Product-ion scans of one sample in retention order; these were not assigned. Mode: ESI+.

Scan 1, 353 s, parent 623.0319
(393.9647 19)
(413.9714 12)
(415.9677 10)
(455.9839 17)
(475.9904 18)
(477.9852 34)
(540.0041 88)
(541.0060 10)
(558.0159 28)
(623.0314 100)

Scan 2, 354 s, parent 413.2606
(105.0414 58)
(124.0497 11)
(188.9966 24)
(190.1032 14)
(301.1308 54)
(302.1322 12)
(308.2823 22)
(384.3523 8)
(411.3322 8)
(413.2595 100)

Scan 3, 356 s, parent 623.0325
(312.3164 14)
(393.9639 16)
(413.9720 11)
(415.9664 11)
(455.9823 15)
(475.9907 16)
(477.9861 30)
(540.0042 77)
(558.0156 25)
(623.0315 100)

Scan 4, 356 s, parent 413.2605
(105.0415 100)
(106.0451 10)
(124.0486 15)
(188.1238 12)
(188.9973 10)
(301.1285 34)
(308.2840 50)
(320.2839 24)
(384.3567 20)
(413.2601 65)

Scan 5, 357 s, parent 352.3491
(270.2665 100)
(271.2697 17)
(352.3490 23)

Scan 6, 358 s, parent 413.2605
(105.0415 100)
(124.0501 17)
(188.1251 11)
(301.1313 21)
(308.2838 47)
(309.2878 11)
(320.2866 22)
(384.3571 20)
(385.3617 8)
(413.2605 33)

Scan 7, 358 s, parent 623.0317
(312.3157 67)
(313.3193 16)
(393.9637 18)
(415.9669 12)
(455.9839 16)
(475.9892 17)
(477.9858 36)
(540.0046 84)
(558.0153 29)
(623.0320 100)

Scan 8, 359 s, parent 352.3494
(270.2663 100)
(271.2695 16)
(352.3485 24)

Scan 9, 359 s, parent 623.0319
(312.3161 50)
(393.9635 18)
(413.9708 11)
(415.9668 11)
(455.9836 17)
(475.9899 19)
(477.9859 34)
(540.0035 91)
(558.0159 28)
(623.0312 100)

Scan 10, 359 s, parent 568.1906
(223.0475 37)
(225.0271 24)
(237.0643 100)
(238.0646 21)
(281.0383 29)
(284.9988 28)
(299.0508 84)
(300.0524 25)
(355.0612 63)
(356.0626 23)

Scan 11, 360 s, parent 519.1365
(147.0422 12)
(149.0217 34)
(167.0342 32)
(281.0389 34)
(299.0508 100)
(300.0507 29)
(301.0485 13)
(344.9684 23)
(516.4756 25)
(517.4707 15)

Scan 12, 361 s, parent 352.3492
(270.2663 100)
(271.2699 17)
(352.3488 23)

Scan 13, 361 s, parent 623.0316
(312.3160 23)
(393.9634 17)
(413.9706 10)
(415.9678 10)
(455.9831 15)
(475.9891 15)
(477.9859 32)
(540.0041 87)
(558.0152 27)
(623.0314 100)

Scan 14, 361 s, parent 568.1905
(223.0471 37)
(225.0278 25)
(237.0639 100)
(238.0650 26)
(281.0392 25)
(284.9979 33)
(299.0503 90)
(300.0508 22)
(355.0614 66)
(356.0630 20)

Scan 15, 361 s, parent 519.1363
(147.0424 14)
(149.0218 34)
(167.0348 33)
(281.0391 37)
(299.0508 100)
(300.0509 30)
(301.0482 16)
(344.9684 28)
(516.4709 26)
(517.4743 14)

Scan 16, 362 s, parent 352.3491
(270.2663 100)
(271.2699 16)
(352.3487 22)

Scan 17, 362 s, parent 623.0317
(312.3162 62)
(313.3200 12)
(393.9645 17)
(413.9706 13)
(455.9837 17)
(475.9898 20)
(477.9851 31)
(540.0037 90)
(558.0146 30)
(623.0312 100)

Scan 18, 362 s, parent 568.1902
(223.0478 28)
(225.0271 24)
(237.0641 100)
(238.0657 22)
(281.0389 23)
(284.9976 32)
(299.0500 74)
(300.0497 22)
(355.0619 53)
(565.4800 24)

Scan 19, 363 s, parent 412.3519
(105.0414 42)
(106.0454 6)
(124.0504 6)
(188.1256 5)
(298.2043 7)
(308.2841 18)
(320.2855 9)
(384.3537 5)
(410.3363 5)
(412.3514 100)

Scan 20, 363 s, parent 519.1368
(105.0421 15)
(149.0224 14)
(167.0342 25)
(196.1376 15)
(299.0526 60)
(300.0517 17)
(344.9650 25)
(516.4699 100)
(517.3735 11)
(517.4753 52)

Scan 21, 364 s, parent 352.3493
(270.2665 100)
(271.2698 17)
(352.3489 19)

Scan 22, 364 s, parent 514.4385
(105.0414 4)
(200.1271 4)
(212.1254 3)
(231.1009 3)
(392.3459 2)
(481.4476 4)
(511.4630 4)
(512.4181 5)
(512.4737 3)
(514.4388 100)

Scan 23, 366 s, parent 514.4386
(105.0406 3)
(200.1239 3)
(212.1208 2)
(392.3466 2)
(481.4505 4)
(511.2887 3)
(511.4632 4)
(512.3701 2)
(512.4236 5)
(514.4374 100)

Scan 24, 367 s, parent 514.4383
(105.0410 7)
(200.1263 3)
(212.1254 3)
(481.4483 5)
(511.4602 5)
(512.2940 2)
(512.3625 2)
(512.4240 6)
(512.4639 4)
(514.4380 100)

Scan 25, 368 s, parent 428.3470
(95.0565 7)
(105.0416 100)
(106.0451 8)
(111.0167 7)
(148.0519 27)
(410.3405 10)
(412.3534 14)
(425.3523 11)
(426.3586 9)
(428.3460 71)

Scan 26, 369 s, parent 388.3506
(105.0415 100)
(106.0451 10)
(122.0707 25)
(284.2834 7)
(386.2579 4)
(388.3516 49)

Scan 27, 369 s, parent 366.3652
(156.1163 10)
(165.9565 28)
(166.9641 30)
(184.1483 13)
(199.9481 100)
(282.2660 30)
(284.2827 27)
(298.2982 42)
(364.3479 30)
(366.3645 93)

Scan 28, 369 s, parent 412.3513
(105.0413 36)
(106.0458 4)
(174.1077 4)
(308.2841 16)
(309.2863 4)
(320.2848 6)
(384.3565 15)
(385.3605 6)
(410.3356 3)
(412.3517 100)

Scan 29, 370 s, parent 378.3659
(98.0300 1)
(105.0428 1)
(109.0734 1)
(166.1010 1)
(168.1179 4)
(182.1338 1)
(184.1159 1)
(308.2848 12)
(309.2903 3)
(378.3658 100)

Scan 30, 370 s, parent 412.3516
(105.0415 40)
(106.0449 5)
(174.1067 7)
(308.2843 12)
(309.2880 6)
(320.2833 7)
(384.3562 15)
(385.3579 6)
(410.3412 3)
(412.3516 100)

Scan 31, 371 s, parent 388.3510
(95.0552 4)
(105.0417 100)
(106.0452 4)
(122.0700 16)
(149.0010 8)
(284.2819 9)
(356.2317 4)
(388.3490 36)

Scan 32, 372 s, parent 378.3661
(98.0312 1)
(110.0313 1)
(112.0483 1)
(166.1013 2)
(168.1174 4)
(182.1341 2)
(184.1137 1)
(308.2845 11)
(309.2883 2)
(378.3657 100)

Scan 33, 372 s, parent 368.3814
(165.9571 18)
(166.9638 16)
(167.9690 5)
(199.9477 57)
(200.9504 5)
(201.9432 7)
(284.2836 8)
(298.2997 13)
(366.3644 20)
(368.3813 100)

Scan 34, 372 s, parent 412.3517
(105.0413 48)
(106.0454 5)
(174.1063 3)
(308.2827 11)
(309.2896 3)
(320.2881 5)
(384.3567 17)
(385.3599 5)
(410.3371 5)
(412.3510 100)

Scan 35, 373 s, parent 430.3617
(95.0560 5)
(105.0417 9)
(106.0453 3)
(109.0749 3)
(123.0541 3)
(147.0921 4)
(165.0689 5)
(360.3507 5)
(428.3463 4)
(430.3602 100)

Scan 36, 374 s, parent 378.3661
(98.0305 1)
(109.0742 1)
(111.0413 1)
(167.1097 1)
(168.1169 4)
(182.1347 2)
(308.2841 10)
(309.2899 2)
(322.2989 1)
(378.3657 100)

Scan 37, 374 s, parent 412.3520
(105.0416 57)
(106.0456 5)
(110.0317 3)
(214.1066 3)
(308.2841 14)
(320.2851 4)
(384.3561 13)
(385.3612 7)
(410.3340 11)
(412.3515 100)

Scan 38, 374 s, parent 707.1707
(223.0484 9)
(284.9975 5)
(299.0504 8)
(300.0515 5)
(301.0494 7)
(355.0623 11)
(356.0622 8)
(357.0600 17)
(361.0193 8)
(707.1697 100)

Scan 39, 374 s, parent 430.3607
(105.0400 7)
(106.0453 3)
(109.0722 5)
(165.0690 4)
(242.2357 3)
(360.3522 3)
(396.2080 3)
(428.3518 7)
(428.4164 3)
(430.3601 100)

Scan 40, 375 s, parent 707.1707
(223.0479 8)
(299.0508 7)
(301.0486 6)
(355.0620 11)
(356.0625 10)
(357.0600 17)
(358.0587 5)
(360.0221 5)
(361.0187 7)
(707.1695 100)

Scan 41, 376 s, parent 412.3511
(105.0416 68)
(106.0454 5)
(214.1068 4)
(306.2693 3)
(308.2842 7)
(384.3567 13)
(385.3576 4)
(410.3367 17)
(412.3510 100)

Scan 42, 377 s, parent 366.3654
(199.9473 8)
(284.2830 100)
(285.2866 18)
(366.3654 30)

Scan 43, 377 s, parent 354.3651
(102.0631 2)
(158.1315 2)
(172.1472 2)
(284.2831 36)
(285.2858 6)
(354.3650 100)

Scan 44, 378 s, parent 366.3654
(284.2829 100)
(285.2863 18)
(366.3652 26)

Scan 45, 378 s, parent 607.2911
(503.2414 100)
(504.2443 40)
(505.2460 7)
(521.2532 22)
(522.2565 7)
(563.3019 12)
(565.2439 36)
(566.2473 15)
(604.4839 8)
(607.2911 59)

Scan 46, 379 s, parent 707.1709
(117.0439 7)
(223.0475 7)
(299.0528 7)
(355.0622 15)
(356.0624 10)
(357.0598 18)
(359.0217 6)
(704.5643 7)
(705.4573 6)
(707.1705 100)

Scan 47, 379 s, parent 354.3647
(88.0449 1)
(102.0628 2)
(158.1303 3)
(284.2835 31)
(285.2858 7)
(354.3645 100)

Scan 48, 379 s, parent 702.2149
(223.0479 37)
(284.9972 38)
(299.0502 51)
(355.0620 100)
(356.0637 32)
(359.0190 44)
(366.3640 29)
(398.2768 42)
(434.2523 27)
(700.6239 28)

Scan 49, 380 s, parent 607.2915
(503.2414 100)
(504.2448 37)
(505.2464 7)
(521.2529 17)
(522.2574 6)
(563.2986 10)
(564.3042 5)
(565.2430 37)
(566.2460 14)
(607.2905 57)

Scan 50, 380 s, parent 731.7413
(284.2830 12)
(366.3654 100)
(367.3688 28)

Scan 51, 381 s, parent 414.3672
(83.0539 6)
(105.0416 45)
(106.0450 9)
(111.0898 5)
(149.1103 7)
(284.2832 7)
(370.2644 8)
(411.3378 5)
(412.3511 27)
(414.3680 100)

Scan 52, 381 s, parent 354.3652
(102.0625 2)
(158.1306 2)
(270.2643 1)
(284.2829 36)
(285.2876 6)
(354.3650 100)

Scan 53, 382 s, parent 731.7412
(284.2833 12)
(366.3653 100)
(367.3685 29)

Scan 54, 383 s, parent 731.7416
(284.2831 12)
(366.3654 100)
(367.3687 28)

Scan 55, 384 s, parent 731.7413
(284.2831 14)
(366.3655 100)
(367.3688 27)

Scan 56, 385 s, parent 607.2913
(503.2414 100)
(504.2448 41)
(505.2475 6)
(521.2530 20)
(522.2545 7)
(563.3012 10)
(564.3032 5)
(565.2435 38)
(566.2469 16)
(607.2906 57)

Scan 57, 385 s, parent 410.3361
(105.0415 100)
(106.0455 9)
(136.0509 7)
(214.1064 14)
(284.2832 25)
(285.2866 7)
(306.2675 22)
(366.3645 19)
(370.2647 8)
(410.3354 97)

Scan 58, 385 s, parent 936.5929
(164.0856 91)
(264.1098 42)
(500.3339 38)
(501.3382 11)
(528.3309 69)
(529.3335 24)
(655.4323 100)
(656.4360 37)
(782.5350 68)
(783.5387 36)

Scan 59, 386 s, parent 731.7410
(284.2831 13)
(366.3653 100)
(367.3687 28)

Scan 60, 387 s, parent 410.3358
(105.0416 98)
(214.1044 19)
(284.2831 40)
(285.2859 12)
(298.2042 24)
(306.2684 23)
(366.3661 26)
(370.2674 11)
(408.3760 14)
(410.3356 100)

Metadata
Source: Moorena bouillonii
MS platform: impact HD
Study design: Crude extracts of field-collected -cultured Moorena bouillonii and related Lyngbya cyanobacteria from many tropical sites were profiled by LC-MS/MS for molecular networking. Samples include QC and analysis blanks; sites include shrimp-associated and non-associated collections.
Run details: setting: Guam; extract: dichloromethane-methanol (2:1); shrimp association: shrimp; latitude and longitude as deposited: 13.32 N, 144.65 E; material: cyanobacterial biomass
Title: Moorena bouillonii extracts
